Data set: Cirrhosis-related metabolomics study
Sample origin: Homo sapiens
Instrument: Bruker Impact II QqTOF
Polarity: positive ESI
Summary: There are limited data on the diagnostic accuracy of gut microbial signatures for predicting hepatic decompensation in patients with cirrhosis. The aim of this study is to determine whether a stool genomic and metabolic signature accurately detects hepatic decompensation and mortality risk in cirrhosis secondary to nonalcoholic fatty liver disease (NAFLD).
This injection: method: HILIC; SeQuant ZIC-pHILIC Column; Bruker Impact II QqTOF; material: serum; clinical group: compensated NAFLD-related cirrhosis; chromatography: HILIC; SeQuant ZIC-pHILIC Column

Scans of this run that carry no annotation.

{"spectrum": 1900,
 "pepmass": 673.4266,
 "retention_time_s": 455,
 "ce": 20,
 "data": {"184.073": 100}}

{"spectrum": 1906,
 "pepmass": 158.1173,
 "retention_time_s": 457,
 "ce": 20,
 "data": {"98.095": 12,"158.117": 100}}

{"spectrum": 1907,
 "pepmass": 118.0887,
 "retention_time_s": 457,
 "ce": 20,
 "data": {"72.081": 34,"118.085": 100}}

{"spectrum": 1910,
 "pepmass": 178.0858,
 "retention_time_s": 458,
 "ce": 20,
 "data": {"178.086": 100}}

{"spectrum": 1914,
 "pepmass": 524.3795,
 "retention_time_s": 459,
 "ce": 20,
 "data": {"86.096": 4,"104.107": 94,"105.111": 7,"124.999": 2,"184.073": 100,"185.077": 8,"258.110": 2,"341.305": 2,"504.346": 1,"506.361": 7,"507.362": 2,"522.356": 33}}

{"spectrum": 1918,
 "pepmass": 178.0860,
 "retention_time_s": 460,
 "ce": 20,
 "data": {"132.044": 10,"178.086": 100}}

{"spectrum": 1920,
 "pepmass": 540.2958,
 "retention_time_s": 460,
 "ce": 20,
 "data": {"104.106": 6,"155.010": 44,"173.020": 6,"239.236": 12,"240.240": 6,"313.273": 71,"314.277": 18,"393.241": 100,"394.244": 24,"411.251": 7,"538.386": 6}}

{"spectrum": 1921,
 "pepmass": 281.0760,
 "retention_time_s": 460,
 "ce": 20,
 "data": {"73.028": 14,"152.032": 100,"170.042": 8}}

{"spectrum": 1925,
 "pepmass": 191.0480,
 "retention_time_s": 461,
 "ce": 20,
 "data": {"84.044": 89,"85.048": 7,"88.022": 8,"130.050": 100,"131.053": 6}}

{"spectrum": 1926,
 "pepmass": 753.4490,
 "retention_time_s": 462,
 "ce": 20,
 "data": {"184.072": 29,"496.340": 100,"497.343": 39}}

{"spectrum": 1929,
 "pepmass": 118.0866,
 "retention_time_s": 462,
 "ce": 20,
 "data": {"72.080": 32,"118.086": 100}}

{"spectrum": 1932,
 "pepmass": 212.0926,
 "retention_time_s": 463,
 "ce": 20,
 "data": {"212.094": 100}}

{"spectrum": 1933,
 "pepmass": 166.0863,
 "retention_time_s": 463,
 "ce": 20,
 "data": {"120.080": 100}}

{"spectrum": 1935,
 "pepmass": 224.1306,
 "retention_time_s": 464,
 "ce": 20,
 "data": {"123.044": 100}}

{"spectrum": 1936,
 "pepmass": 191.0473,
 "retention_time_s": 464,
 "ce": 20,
 "data": {"84.044": 96,"85.048": 6,"88.022": 8,"130.050": 100,"131.054": 8}}

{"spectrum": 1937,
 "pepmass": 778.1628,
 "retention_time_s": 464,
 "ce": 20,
 "data": {"184.075": 96,"524.370": 100}}

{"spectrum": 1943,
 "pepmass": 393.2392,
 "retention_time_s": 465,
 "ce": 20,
 "data": {"155.009": 100}}

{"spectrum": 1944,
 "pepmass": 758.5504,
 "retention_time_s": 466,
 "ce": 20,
 "data": {"184.073": 100}}

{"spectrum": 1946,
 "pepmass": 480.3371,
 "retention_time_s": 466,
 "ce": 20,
 "data": {"86.097": 6,"104.107": 100,"105.110": 6,"125.000": 4,"184.073": 15}}

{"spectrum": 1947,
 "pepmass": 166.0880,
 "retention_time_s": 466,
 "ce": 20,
 "data": {"120.081": 100}}

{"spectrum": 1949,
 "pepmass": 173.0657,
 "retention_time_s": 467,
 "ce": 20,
 "data": {"68.049": 82,"84.044": 43,"114.055": 100,"130.050": 28}}

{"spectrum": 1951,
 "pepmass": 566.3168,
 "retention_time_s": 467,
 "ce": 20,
 "data": {"104.107": 27,"155.010": 100,"173.020": 25,"263.234": 47,"337.274": 80,"338.282": 25,"339.288": 73,"341.303": 34,"417.240": 63,"419.260": 87,"421.275": 49}}

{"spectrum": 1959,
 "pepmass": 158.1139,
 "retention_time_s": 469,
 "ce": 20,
 "data": {"158.117": 100}}

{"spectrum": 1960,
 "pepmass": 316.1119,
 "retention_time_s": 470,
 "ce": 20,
 "data": {"76.039": 25,"84.045": 69,"187.072": 100}}

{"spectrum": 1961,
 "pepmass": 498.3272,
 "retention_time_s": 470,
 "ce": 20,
 "data": {"86.096": 5,"104.107": 75,"105.111": 5,"125.000": 2,"184.073": 86,"185.077": 6,"258.109": 2,"313.273": 2,"478.330": 6,"479.332": 2,"496.340": 100}}

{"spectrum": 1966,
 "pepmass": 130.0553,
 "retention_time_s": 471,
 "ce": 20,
 "data": {"84.044": 100,"85.048": 6}}

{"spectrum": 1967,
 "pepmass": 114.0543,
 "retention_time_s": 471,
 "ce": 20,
 "data": {"68.049": 100}}

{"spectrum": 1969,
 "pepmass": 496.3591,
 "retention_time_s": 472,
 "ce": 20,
 "data": {"86.096": 5,"104.107": 84,"105.111": 5,"125.000": 1,"184.073": 100,"185.077": 7,"186.077": 1,"258.110": 2,"313.274": 1,"478.330": 7,"479.334": 2}}

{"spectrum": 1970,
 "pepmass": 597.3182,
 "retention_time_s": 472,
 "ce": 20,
 "data": {"313.272": 62,"393.239": 100}}

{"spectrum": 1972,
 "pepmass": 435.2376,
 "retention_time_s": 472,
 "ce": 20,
 "data": {"95.084": 67,"155.009": 100,"337.274": 92,"339.287": 75}}

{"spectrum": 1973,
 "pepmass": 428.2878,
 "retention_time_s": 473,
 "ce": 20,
 "data": {"71.085": 9,"83.086": 5,"85.101": 7,"95.085": 8,"98.984": 9,"109.102": 8,"155.010": 49,"173.020": 8,"239.237": 9,"313.274": 98,"314.277": 26,"393.240": 100,"394.243": 27,"395.244": 5}}

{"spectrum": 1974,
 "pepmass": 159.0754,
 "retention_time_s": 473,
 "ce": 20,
 "data": {"70.066": 100}}

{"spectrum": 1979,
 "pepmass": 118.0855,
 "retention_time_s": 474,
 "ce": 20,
 "data": {"118.086": 100}}

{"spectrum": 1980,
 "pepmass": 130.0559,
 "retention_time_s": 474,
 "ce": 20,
 "data": {"73.065": 1,"84.044": 100,"85.048": 6}}

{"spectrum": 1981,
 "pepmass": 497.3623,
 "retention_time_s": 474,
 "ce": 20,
 "data": {"86.096": 5,"104.107": 85,"105.111": 5,"124.999": 1,"184.073": 100,"185.077": 7,"258.110": 2,"313.273": 3,"478.329": 7,"479.334": 2}}

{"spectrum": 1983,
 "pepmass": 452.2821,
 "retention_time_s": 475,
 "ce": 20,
 "data": {"83.085": 11,"95.086": 18,"98.984": 25,"109.101": 10,"121.100": 10,"155.010": 100,"173.021": 25,"245.229": 10,"263.236": 45,"265.251": 9,"337.273": 100,"338.276": 28,"339.289": 67,"340.291": 17,"417.241": 62,"418.246": 13,"419.256": 58,"420.259": 18,"421.268": 9}}

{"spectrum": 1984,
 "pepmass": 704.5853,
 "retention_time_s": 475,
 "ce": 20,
 "data": {"184.073": 100,"185.078": 7,"518.324": 6,"704.582": 24}}

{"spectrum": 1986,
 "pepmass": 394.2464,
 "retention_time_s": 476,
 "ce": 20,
 "data": {"155.010": 100,"209.052": 56}}

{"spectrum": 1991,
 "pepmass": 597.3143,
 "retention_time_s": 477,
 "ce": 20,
 "data": {"155.011": 44,"187.071": 70,"313.273": 66,"314.275": 21,"393.241": 100,"394.245": 38,"597.315": 27}}

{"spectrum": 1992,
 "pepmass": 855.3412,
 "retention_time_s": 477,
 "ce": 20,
 "data": {"204.085": 25,"402.187": 100,"403.191": 20,"855.334": 20}}

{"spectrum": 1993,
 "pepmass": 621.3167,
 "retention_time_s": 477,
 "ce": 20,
 "data": {"155.010": 100,"187.072": 96,"263.235": 76,"337.272": 100,"339.288": 71,"417.244": 65,"419.255": 82,"433.233": 83}}

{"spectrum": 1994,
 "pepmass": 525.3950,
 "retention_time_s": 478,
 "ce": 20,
 "data": {"86.096": 4,"104.107": 89,"105.110": 6,"124.999": 1,"184.072": 100,"185.077": 7,"258.110": 2,"341.303": 2,"506.359": 10,"507.364": 3,"522.355": 4,"523.359": 10}}

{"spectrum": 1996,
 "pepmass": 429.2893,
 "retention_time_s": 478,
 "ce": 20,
 "data": {"71.086": 5,"85.101": 6,"95.086": 6,"98.984": 10,"109.101": 5,"155.010": 49,"173.021": 9,"239.235": 7,"313.273": 100,"314.278": 27,"393.239": 84,"394.244": 18}}

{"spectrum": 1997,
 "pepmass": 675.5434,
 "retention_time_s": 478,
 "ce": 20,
 "data": {"184.073": 100,"675.544": 54}}

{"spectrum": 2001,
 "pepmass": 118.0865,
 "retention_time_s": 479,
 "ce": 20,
 "data": {"118.086": 100}}

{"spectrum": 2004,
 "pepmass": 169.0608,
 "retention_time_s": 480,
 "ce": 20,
 "data": {"114.055": 100}}

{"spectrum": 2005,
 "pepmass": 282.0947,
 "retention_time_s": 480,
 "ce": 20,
 "data": {"73.028": 100}}

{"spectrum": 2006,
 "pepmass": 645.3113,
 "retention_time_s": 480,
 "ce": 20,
 "data": {"187.071": 78,"459.250": 100}}

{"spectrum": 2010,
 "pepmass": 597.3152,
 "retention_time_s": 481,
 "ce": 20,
 "data": {"155.010": 31,"187.070": 55,"239.235": 20,"313.274": 73,"314.276": 16,"393.241": 100,"394.243": 31,"411.246": 12,"597.319": 19}}

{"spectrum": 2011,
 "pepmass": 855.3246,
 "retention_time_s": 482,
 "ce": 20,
 "data": {"204.086": 39,"366.141": 9,"402.186": 100,"403.190": 25,"564.246": 10,"657.236": 9,"855.334": 18}}

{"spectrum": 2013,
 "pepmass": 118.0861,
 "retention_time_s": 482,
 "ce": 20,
 "data": {"74.060": 1,"118.086": 100}}

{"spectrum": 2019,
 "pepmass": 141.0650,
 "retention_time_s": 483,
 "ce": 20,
 "data": {"70.065": 16,"72.082": 5,"84.081": 59,"98.097": 100,"102.055": 13}}

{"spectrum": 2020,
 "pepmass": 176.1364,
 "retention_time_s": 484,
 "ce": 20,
 "data": {"118.086": 100}}

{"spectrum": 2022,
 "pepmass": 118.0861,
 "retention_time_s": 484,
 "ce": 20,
 "data": {"118.086": 100}}

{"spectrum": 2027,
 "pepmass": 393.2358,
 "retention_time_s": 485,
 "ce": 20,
 "data": {"155.011": 100,"209.053": 93}}

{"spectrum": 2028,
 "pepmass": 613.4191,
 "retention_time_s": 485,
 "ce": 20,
 "data": {"496.338": 100,"497.346": 53,"613.421": 57}}

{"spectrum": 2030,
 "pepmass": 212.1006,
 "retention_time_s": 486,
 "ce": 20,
 "data": {"212.096": 100}}

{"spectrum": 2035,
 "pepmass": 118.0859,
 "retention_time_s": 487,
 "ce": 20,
 "data": {"118.086": 100}}

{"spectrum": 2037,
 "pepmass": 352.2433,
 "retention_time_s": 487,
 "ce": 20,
 "data": {"84.044": 4,"118.086": 100,"119.089": 5,"187.071": 11,"235.165": 37,"236.167": 4}}

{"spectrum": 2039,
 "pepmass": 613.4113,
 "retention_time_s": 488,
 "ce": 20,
 "data": {"496.339": 100,"497.343": 44}}

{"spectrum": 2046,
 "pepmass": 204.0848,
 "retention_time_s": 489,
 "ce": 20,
 "data": {"76.039": 23,"84.044": 100,"85.048": 7,"96.044": 3,"138.054": 3,"141.065": 5,"159.077": 3,"187.071": 32,"188.074": 3}}

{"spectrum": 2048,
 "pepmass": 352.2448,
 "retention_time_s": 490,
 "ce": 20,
 "data": {"76.039": 1,"84.045": 2,"118.086": 100,"119.090": 6,"132.103": 1,"187.071": 5,"235.165": 34,"236.170": 5}}

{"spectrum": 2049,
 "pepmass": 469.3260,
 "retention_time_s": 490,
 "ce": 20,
 "data": {"118.086": 39,"235.165": 100,"352.242": 13,"393.241": 11}}
